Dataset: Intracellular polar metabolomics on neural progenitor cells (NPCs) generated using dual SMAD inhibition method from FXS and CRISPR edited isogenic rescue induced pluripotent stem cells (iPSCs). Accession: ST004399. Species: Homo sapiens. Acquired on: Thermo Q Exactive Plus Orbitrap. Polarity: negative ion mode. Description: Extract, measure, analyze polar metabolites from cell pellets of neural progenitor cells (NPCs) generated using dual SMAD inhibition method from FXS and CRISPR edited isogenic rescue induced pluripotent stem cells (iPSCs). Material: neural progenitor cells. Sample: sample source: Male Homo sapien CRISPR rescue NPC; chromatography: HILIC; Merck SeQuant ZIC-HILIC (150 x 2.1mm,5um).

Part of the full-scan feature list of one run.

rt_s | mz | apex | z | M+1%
430 | 78.917 | 2.9e5 | - | -
430 | 239.140 | 2.1e5 | - | -
430 | 211.073 | 1.2e5 | - | -
430 | 217.072 | 8.9e4 | - | -
430 | 143.070 | 8.6e4 | - | -
430 | 95.009 | 7.4e4 | - | -
432 | 133.051 | 5.3e5 | - | -
432 | 243.062 | 2.5e5 | 1 | 15
432 | 196.062 | 9.9e4 | - | -
432 | 136.039 | 8.6e4 | - | -
433 | 383.114 | 1.5e5 | - | -
433 | 256.059 | 1.0e5 | - | -
435 | 323.079 | 4.0e5 | 1 | 13
435 | 386.973 | 8.7e4 | 1 | 13
435 | 322.083 | 1.1e5 | - | -
436 | 196.074 | 1.5e5 | - | -
436 | 74.992 | 1.1e5 | - | -
436 | 293.049 | 9.2e4 | - | -
436 | 308.995 | 8.3e4 | - | -
436 | 157.086 | 7.9e4 | - | -
436 | 293.010 | 7.8e4 | - | -
436 | 255.822 | 5.1e5 | - | -
436 | 257.819 | 4.4e5 | - | -
436 | 259.816 | 1.9e5 | - | -
438 | 93.033 | 4.9e5 | - | -
438 | 192.988 | 1.2e5 | - | -
438 | 270.946 | 2.6e5 | - | -
439 | 258.982 | 4.2e5 | 1 | 10
439 | 272.944 | 2.2e5 | 1 | 6
440 | 208.985 | 6.6e5 | - | -
440 | 169.833 | 2.7e5 | - | -
440 | 201.801 | 1.7e5 | - | -
440 | 135.024 | 1.5e5 | - | -
440 | 229.000 | 1.0e5 | - | -
440 | 130.022 | 1.0e5 | - | -
440 | 257.041 | 7.7e4 | - | -
442 | 199.804 | 6.6e5 | - | -
442 | 252.884 | 4.3e5 | - | -
442 | 164.835 | 2.7e5 | - | -
442 | 210.982 | 2.5e5 | - | -
442 | 167.836 | 2.3e5 | - | -
442 | 228.009 | 2.1e5 | - | -
442 | 135.025 | 1.3e5 | - | -
442 | 264.055 | 9.0e4 | - | -
442 | 189.003 | 8.9e4 | - | -
442 | 332.859 | 1.5e5 | - | -
442 | 282.034 | 9.9e4 | - | -
443 | 111.008 | 7.9e5 | 1 | 8
443 | 226.012 | 5.3e5 | - | -
443 | 254.882 | 4.4e5 | - | -
443 | 283.030 | 4.1e5 | 1 | 5
443 | 369.121 | 2.1e5 | 1 | 19
443 | 136.890 | 2.1e5 | - | -
443 | 361.007 | 1.9e5 | - | -
443 | 325.095 | 1.8e5 | - | -
443 | 330.862 | 1.6e5 | - | -
443 | 229.029 | 1.5e5 | - | -
443 | 319.007 | 1.5e5 | - | -
443 | 328.169 | 1.3e5 | 1 | 30
443 | 168.835 | 1.2e5 | - | -
443 | 130.956 | 1.2e5 | - | -
443 | 140.034 | 1.1e5 | - | -
443 | 215.056 | 8.8e4 | - | -
443 | 229.072 | 8.1e4 | - | -
443 | 321.003 | 7.6e4 | - | -
444 | 292.050 | 2.1e5 | - | -
444 | 239.003 | 1.8e5 | - | -
444 | 249.037 | 1.8e5 | 1 | 24
445 | 262.996 | 6.6e5 | 1 | 9
445 | 211.001 | 4.7e5 | - | -
445 | 144.056 | 2.8e5 | - | -
445 | 201.077 | 2.7e5 | - | -
445 | 137.035 | 2.7e5 | - | -
445 | 139.050 | 1.8e5 | - | -
445 | 170.832 | 1.7e5 | - | -
445 | 171.831 | 1.5e5 | - | -
445 | 303.002 | 1.4e5 | - | -
445 | 259.039 | 1.4e5 | 1 | 11
445 | 203.093 | 1.1e5 | - | -
445 | 257.939 | 9.3e4 | - | -
445 | 260.998 | 6.2e5 | - | -
445 | 259.059 | 9.5e4 | - | -
446 | 371.137 | 4.4e5 | 1 | 37
446 | 175.024 | 2.0e5 | - | -
446 | 295.024 | 1.6e5 | - | -
446 | 163.024 | 1.5e5 | - | -
446 | 364.023 | 1.3e5 | - | -
446 | 135.894 | 1.2e5 | - | -
446 | 316.981 | 8.9e4 | - | -
446 | 228.063 | 8.4e4 | - | -
446 | 370.140 | 1.3e5 | - | -
446 | 464.060 | 8.0e4 | - | -
448 | 91.029 | 8.1e5 | - | -
448 | 157.051 | 7.9e5 | - | -
448 | 136.050 | 7.8e5 | - | -
448 | 162.842 | 7.7e5 | - | -
448 | 130.040 | 7.2e5 | - | -
448 | 186.078 | 5.2e5 | - | -
448 | 107.024 | 5.0e5 | - | -
448 | 189.077 | 4.1e5 | - | -
448 | 165.836 | 4.0e5 | - | -
448 | 78.958 | 3.9e5 | - | -
448 | 138.066 | 2.6e5 | - | -
448 | 212.928 | 2.2e5 | - | -
448 | 116.024 | 2.2e5 | - | -
448 | 200.093 | 2.0e5 | - | -
448 | 420.109 | 1.9e5 | - | -
448 | 212.094 | 1.6e5 | - | -
448 | 168.831 | 1.4e5 | - | -
448 | 135.055 | 1.4e5 | - | -
448 | 243.099 | 1.3e5 | - | -
448 | 201.088 | 1.2e5 | - | -
448 | 239.105 | 1.2e5 | - | -
448 | 211.073 | 1.2e5 | - | -
448 | 135.019 | 1.1e5 | - | -
448 | 140.871 | 9.9e4 | - | -
448 | 253.086 | 9.8e4 | - | -
448 | 223.028 | 9.5e4 | - | -
448 | 267.100 | 8.7e4 | - | -
448 | 462.062 | 8.6e4 | - | -
449 | 138.874 | 2.6e5 | - | -
449 | 136.876 | 2.6e5 | - | -
449 | 377.113 | 1.4e5 | - | -
449 | 289.070 | 1.2e5 | - | -
449 | 178.072 | 1.1e5 | - | -
449 | 210.939 | 1.0e5 | - | -
449 | 129.055 | 1.0e5 | - | -
449 | 342.077 | 9.0e4 | 1 | 19
449 | 328.115 | 8.3e4 | - | -
449 | 363.023 | 8.1e5 | - | -
449 | 418.112 | 6.0e5 | 1 | 16
449 | 267.035 | 2.8e5 | - | -
449 | 362.027 | 2.3e5 | - | -
449 | 441.000 | 1.8e5 | - | -
449 | 252.055 | 1.5e5 | - | -
449 | 338.966 | 1.1e5 | - | -
449 | 249.024 | 8.7e4 | - | -
449 | 302.989 | 8.6e4 | - | -
450 | 164.839 | 6.3e5 | - | -
450 | 129.031 | 4.8e5 | - | -
450 | 247.040 | 1.5e5 | - | -
450 | 340.963 | 8.6e4 | - | -
451 | 445.158 | 2.9e5 | 1 | 19
452 | 129.892 | 3.3e5 | - | -
452 | 207.068 | 2.8e5 | - | -
452 | 166.834 | 2.5e5 | - | -
452 | 280.104 | 2.2e5 | - | -
452 | 132.945 | 1.3e5 | - | -
452 | 288.120 | 1.2e5 | - | -
452 | 152.883 | 9.8e4 | - | -
452 | 291.066 | 9.5e4 | - | -
452 | 277.086 | 8.5e4 | - | -
452 | 196.975 | 8.4e4 | - | -
452 | 258.073 | 7.8e4 | - | -
453 | 246.057 | 7.8e5 | - | -
453 | 174.946 | 2.7e5 | - | -
453 | 134.882 | 2.0e5 | - | -
453 | 484.880 | 1.3e5 | - | -
453 | 110.925 | 1.1e5 | - | -
453 | 268.801 | 9.4e4 | - | -
454 | 320.092 | 3.7e5 | - | -
455 | 329.923 | 1.8e5 | - | -
455 | 203.056 | 8.5e4 | - | -
455 | 313.908 | 1.6e5 | - | -
455 | 510.876 | 7.7e4 | - | -
456 | 330.919 | 7.0e5 | 1 | 29
456 | 336.899 | 3.1e5 | - | -
456 | 91.029 | 3.1e5 | - | -
456 | 314.905 | 2.8e5 | - | -
456 | 147.067 | 2.4e5 | - | -
456 | 348.087 | 1.7e5 | - | -
456 | 144.056 | 1.6e5 | - | -
456 | 361.091 | 1.2e5 | - | -
456 | 108.901 | 1.2e5 | - | -
456 | 252.942 | 1.1e5 | - | -
456 | 201.077 | 9.9e4 | - | -
456 | 277.931 | 8.2e4 | - | -
456 | 302.136 | 7.9e4 | - | -
456 | 368.883 | 7.4e4 | - | -
456 | 275.935 | 1.3e5 | - | -
458 | 312.908 | 6.0e5 | - | -
458 | 78.958 | 5.7e5 | - | -
458 | 248.054 | 2.6e5 | - | -
458 | 311.912 | 1.6e5 | - | -
458 | 259.921 | 1.6e5 | - | -
458 | 260.918 | 1.1e5 | - | -
458 | 174.040 | 9.8e4 | - | -
458 | 108.044 | 8.8e4 | - | -
458 | 161.056 | 8.3e4 | - | -
458 | 161.082 | 8.1e4 | - | -
458 | 276.932 | 4.6e5 | - | -
458 | 400.148 | 8.6e4 | - | -
458 | 396.865 | 7.7e4 | - | -
459 | 346.891 | 7.4e5 | - | -
459 | 198.954 | 5.8e5 | - | -
459 | 326.065 | 5.2e5 | 1 | 17
459 | 360.087 | 5.2e5 | - | -
459 | 257.925 | 2.3e5 | - | -
459 | 148.863 | 2.1e5 | - | -
459 | 245.125 | 1.9e5 | 1 | 19
459 | 335.902 | 9.5e4 | - | -
459 | 337.898 | 7.8e4 | - | -
461 | 96.921 | 3.6e5 | - | -
461 | 196.064 | 2.5e5 | - | -
461 | 430.836 | 2.5e5 | - | -
461 | 197.957 | 1.7e5 | - | -
461 | 412.825 | 1.3e5 | - | -
461 | 448.846 | 8.3e4 | - | -
461 | 110.898 | 7.9e4 | - | -
461 | 490.802 | 7.6e4 | - | -
461 | 321.049 | 1.4e5 | - | -
461 | 628.747 | 8.1e4 | - | -
462 | 129.037 | 6.3e5 | - | -
462 | 399.144 | 4.8e5 | - | -
462 | 348.888 | 2.9e5 | - | -
462 | 344.110 | 2.6e5 | 1 | 18
462 | 119.024 | 2.5e5 | - | -
462 | 442.867 | 2.4e5 | - | -
462 | 365.889 | 2.3e5 | - | -
462 | 133.886 | 1.4e5 | - | -
462 | 352.858 | 1.3e5 | - | -
462 | 347.891 | 1.1e5 | - | -
462 | 347.878 | 8.9e4 | - | -
462 | 426.853 | 7.4e4 | - | -
462 | 304.063 | 7.2e5 | - | -
462 | 379.083 | 3.8e5 | - | -
462 | 288.877 | 1.5e5 | - | -
462 | 550.770 | 1.2e5 | 1 | 43
462 | 388.892 | 1.1e5 | - | -
462 | 358.126 | 1.0e5 | - | -
463 | 118.021 | 7.5e5 | - | -
463 | 84.942 | 4.4e5 | - | -
463 | 105.045 | 2.8e5 | - | -
463 | 293.891 | 2.3e5 | 1 | 8
463 | 508.813 | 1.8e5 | 1 | 45
463 | 229.083 | 1.6e5 | - | -
463 | 294.888 | 1.6e5 | - | -
463 | 211.073 | 1.4e5 | - | -
463 | 169.050 | 1.3e5 | - | -
463 | 431.835 | 8.0e4 | - | -
463 | 222.078 | 7.4e4 | - | -
464 | 328.925 | 9.5e4 | - | -
465 | 144.869 | 7.7e5 | - | -
465 | 146.866 | 7.5e5 | - | -
465 | 82.945 | 6.5e5 | - | -
465 | 103.002 | 3.5e5 | - | -
465 | 311.902 | 3.0e5 | - | -
465 | 171.077 | 2.4e5 | - | -
465 | 218.103 | 2.0e5 | - | -
465 | 120.028 | 1.4e5 | - | -
465 | 444.864 | 1.1e5 | - | -
465 | 179.034 | 1.1e5 | - | -
465 | 86.939 | 9.5e4 | - | -
465 | 170.023 | 8.4e4 | - | -
465 | 348.876 | 2.0e5 | 1 | 26
465 | 312.899 | 1.8e5 | 1 | 28
465 | 424.856 | 1.4e5 | - | -
465 | 245.114 | 1.4e5 | - | -
465 | 272.089 | 1.2e5 | - | -
466 | 283.030 | 8.6e5 | 1 | 10
466 | 129.037 | 8.3e5 | - | -
466 | 234.921 | 8.0e5 | - | -
466 | 366.886 | 5.7e5 | 1 | 18
466 | 346.879 | 5.3e5 | - | -
466 | 146.045 | 5.3e5 | - | -
466 | 149.045 | 4.9e5 | - | -
466 | 270.899 | 4.5e5 | - | -
466 | 211.931 | 4.4e5 | - | -
466 | 170.045 | 4.2e5 | - | -
466 | 163.839 | 3.9e5 | - | -
466 | 279.039 | 3.4e5 | 1 | 7
466 | 173.957 | 2.9e5 | - | -
466 | 290.906 | 2.7e5 | - | -
466 | 318.010 | 2.3e5 | - | -
466 | 282.033 | 1.7e5 | - | -
466 | 174.954 | 1.6e5 | - | -
466 | 150.041 | 1.4e5 | - | -
466 | 187.072 | 1.2e5 | - | -
466 | 305.067 | 1.0e5 | - | -
466 | 244.023 | 9.4e4 | - | -
466 | 112.998 | 8.1e4 | - | -
466 | 262.784 | 7.9e4 | - | -
466 | 360.011 | 1.4e5 | - | -
466 | 269.901 | 1.4e5 | - | -
466 | 438.985 | 1.2e5 | 1 | 19
468 | 361.007 | 5.9e5 | 1 | 12
468 | 91.029 | 4.3e5 | - | -
468 | 187.097 | 2.7e5 | - | -
468 | 130.929 | 2.5e5 | - | -
468 | 214.073 | 2.5e5 | - | -
468 | 132.041 | 2.4e5 | - | -
468 | 201.077 | 2.0e5 | - | -
468 | 228.089 | 1.9e5 | - | -
468 | 156.056 | 1.9e5 | - | -
468 | 156.029 | 1.7e5 | - | -
468 | 232.084 | 1.3e5 | - | -
468 | 151.062 | 1.3e5 | - | -
468 | 247.060 | 1.0e5 | - | -
468 | 180.059 | 9.6e4 | - | -
468 | 167.034 | 9.3e4 | - | -
468 | 126.902 | 9.2e4 | - | -
468 | 269.116 | 8.6e4 | - | -
468 | 227.951 | 8.1e4 | - | -
468 | 330.077 | 8.0e4 | - | -
469 | 148.051 | 7.6e5 | - | -
469 | 157.051 | 7.3e5 | - | -
469 | 134.035 | 7.0e5 | - | -
469 | 122.035 | 6.4e5 | - | -
469 | 136.050 | 6.4e5 | - | -
469 | 171.067 | 6.2e5 | - | -
469 | 159.066 | 6.1e5 | - | -
469 | 175.062 | 4.7e5 | - | -
469 | 116.034 | 4.0e5 | - | -
469 | 198.078 | 3.5e5 | - | -
469 | 202.073 | 3.4e5 | - | -
469 | 160.061 | 3.3e5 | - | -
469 | 172.062 | 3.2e5 | - | -
469 | 239.077 | 3.0e5 | - | -
469 | 261.055 | 2.8e5 | - | -
469 | 160.051 | 2.7e5 | - | -
469 | 162.066 | 2.7e5 | - | -
469 | 217.018 | 2.6e5 | - | -
469 | 177.077 | 2.6e5 | - | -
469 | 332.045 | 2.5e5 | 1 | 12
469 | 213.089 | 2.3e5 | - | -
469 | 133.040 | 2.2e5 | - | -
469 | 152.046 | 2.1e5 | - | -
469 | 88.003 | 2.0e5 | - | -
469 | 217.021 | 2.0e5 | - | -
469 | 138.019 | 1.9e5 | - | -
469 | 188.057 | 1.7e5 | - | -
469 | 183.067 | 1.6e5 | - | -
469 | 166.061 | 1.6e5 | - | -
469 | 220.083 | 1.6e5 | - | -
469 | 245.078 | 1.4e5 | - | -
469 | 152.034 | 1.4e5 | - | -
469 | 181.061 | 1.3e5 | - | -
469 | 209.056 | 1.3e5 | - | -
469 | 205.072 | 1.3e5 | - | -
469 | 315.066 | 1.2e5 | - | -
469 | 227.067 | 1.1e5 | - | -
469 | 230.104 | 1.1e5 | - | -
469 | 94.991 | 1.0e5 | - | -
469 | 130.956 | 1.0e5 | - | -
469 | 167.045 | 1.0e5 | - | -
469 | 273.111 | 7.8e4 | - | -
469 | 400.080 | 1.8e5 | 1 | 15
469 | 256.059 | 1.5e5 | - | -
469 | 319.060 | 1.1e5 | - | -
469 | 394.075 | 8.7e4 | - | -
471 | 191.019 | 8.4e5 | - | -
471 | 134.893 | 6.3e5 | - | -
471 | 142.050 | 6.0e5 | - | -
471 | 145.013 | 5.5e5 | - | -
471 | 243.044 | 4.3e5 | 1 | 13
471 | 193.065 | 4.0e5 | - | -
471 | 164.835 | 3.9e5 | - | -
471 | 169.833 | 2.4e5 | - | -
471 | 190.035 | 2.1e5 | - | -
471 | 206.030 | 1.9e5 | - | -
471 | 143.047 | 1.8e5 | - | -
471 | 249.055 | 1.8e5 | - | -
471 | 369.121 | 1.8e5 | - | -
471 | 170.832 | 1.7e5 | - | -
471 | 102.018 | 1.6e5 | - | -
471 | 157.061 | 1.1e5 | - | -
471 | 299.025 | 1.0e5 | - | -
471 | 197.093 | 9.4e4 | - | -
471 | 111.044 | 7.9e4 | - | -
472 | 134.864 | 5.3e5 | - | -
472 | 211.001 | 4.4e5 | - | -
472 | 97.028 | 4.2e5 | - | -
472 | 210.982 | 3.6e5 | - | -
472 | 136.862 | 3.0e5 | - | -
472 | 228.009 | 2.9e5 | - | -
472 | 201.801 | 2.4e5 | - | -
472 | 72.008 | 1.9e5 | - | -
472 | 127.039 | 1.8e5 | - | -
472 | 140.034 | 1.6e5 | - | -
472 | 167.835 | 1.6e5 | - | -
472 | 163.049 | 1.4e5 | - | -
472 | 124.987 | 9.9e4 | - | -
472 | 143.070 | 8.8e4 | - | -
472 | 193.815 | 8.2e4 | - | -
473 | 664.119 | 6.8e5 | 1 | 25
473 | 383.100 | 4.4e5 | 1 | 13
473 | 155.065 | 3.3e5 | - | -
473 | 166.043 | 1.4e5 | - | -
473 | 137.023 | 1.4e5 | - | -
473 | 130.022 | 1.3e5 | - | -
473 | 382.104 | 1.2e5 | - | -
473 | 150.055 | 8.4e4 | - | -
475 | 135.049 | 6.4e5 | - | -
475 | 177.040 | 2.5e5 | - | -
475 | 93.044 | 1.7e5 | - | -
475 | 94.976 | 1.6e5 | - | -
475 | 168.066 | 9.0e4 | - | -
475 | 157.030 | 8.8e4 | - | -
475 | 148.014 | 8.6e4 | - | -
475 | 249.109 | 8.3e4 | - | -
